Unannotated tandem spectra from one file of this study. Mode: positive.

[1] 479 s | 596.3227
596.3246 (100)

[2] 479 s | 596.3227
73.0286 (32), 596.3229 (100)

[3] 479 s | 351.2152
351.2155 (100)

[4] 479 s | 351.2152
351.2172 (100)

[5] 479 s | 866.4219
229.1606 (5), 257.1557 (10), 275.1664 (7), 445.2403 (32), 463.2518 (13), 481.2631 (84), 643.3177 (23), 753.3531 (6), 789.3767 (18), 866.4255 (100)

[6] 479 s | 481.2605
95.0504 (47), 107.0873 (18), 135.1191 (50), 189.0924 (17), 229.1627 (45), 257.1580 (33), 267.1458 (17), 309.1566 (35), 445.2484 (100), 463.2613 (23)

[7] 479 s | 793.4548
792.4577 (100), 793.4612 (85)

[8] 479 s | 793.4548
331.2636 (21), 349.2744 (32), 455.3529 (25), 473.3614 (35), 491.3741 (37), 509.3840 (26), 527.3943 (21), 757.4390 (24), 775.4528 (21), 793.4542 (100)

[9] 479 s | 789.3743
789.3749 (100)

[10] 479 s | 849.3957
135.1162 (7), 229.1609 (6), 257.1563 (12), 275.1672 (8), 445.2414 (43), 463.2521 (14), 481.2646 (100), 643.3163 (26), 753.3542 (7), 789.3757 (21)

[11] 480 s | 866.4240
481.2622 (8), 643.3165 (8), 703.3383 (10), 789.3757 (52), 790.3802 (19), 791.3821 (6), 849.3978 (100), 850.4014 (35), 851.4052 (11), 866.4245 (19)

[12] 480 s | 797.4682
797.4726 (100)

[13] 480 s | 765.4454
229.1953 (29), 247.2051 (22), 405.3523 (46), 407.3299 (22), 423.3317 (70), 423.3603 (63), 441.3444 (100), 453.3402 (55), 603.4120 (43), 765.4523 (76)

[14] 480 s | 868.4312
868.4374 (100)

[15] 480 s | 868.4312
447.2534 (18), 465.2655 (37), 483.2779 (82), 645.3267 (12), 791.3895 (47), 868.4329 (100)

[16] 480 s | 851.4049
849.3968 (100), 851.4038 (13)

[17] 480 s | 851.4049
277.1844 (5), 447.2603 (23), 465.2720 (37), 483.2830 (100), 575.3101 (5), 593.3216 (5), 611.3325 (5), 645.3393 (23), 755.3777 (4), 791.4008 (53)

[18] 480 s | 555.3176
555.3174 (100)

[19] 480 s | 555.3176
289.2536 (100)

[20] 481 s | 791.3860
791.3901 (100)

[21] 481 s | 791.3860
113.0966 (5), 277.1809 (6), 409.2036 (4), 447.2563 (27), 465.2673 (47), 483.2787 (100), 575.3053 (6), 593.3129 (5), 645.3328 (10), 791.3920 (39)

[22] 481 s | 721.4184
721.4199 (100)

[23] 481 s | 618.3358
618.3370 (100)

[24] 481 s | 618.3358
73.0290 (100)

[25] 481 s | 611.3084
611.3069 (100)

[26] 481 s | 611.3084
289.0573 (3), 345.2443 (3), 507.2997 (2), 523.2603 (5), 531.3034 (4), 549.3149 (7), 567.3212 (9), 575.2899 (13), 593.3017 (28), 611.3142 (100)

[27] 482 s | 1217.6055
54.0093 (20), 234.2401 (33), 467.4706 (19), 603.2161 (16), 927.5184 (12), 1059.5800 (100), 1060.5841 (50), 1061.5861 (17), 1076.6039 (12), 1217.6036 (31)

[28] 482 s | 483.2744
483.2769 (100)

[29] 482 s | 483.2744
177.0918 (100), 465.2646 (79), 483.2750 (62)

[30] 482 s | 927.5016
305.2493 (62), 439.3594 (62), 457.3705 (100), 475.3806 (33), 679.4456 (30), 705.4275 (34), 909.4841 (28), 927.5009 (38)
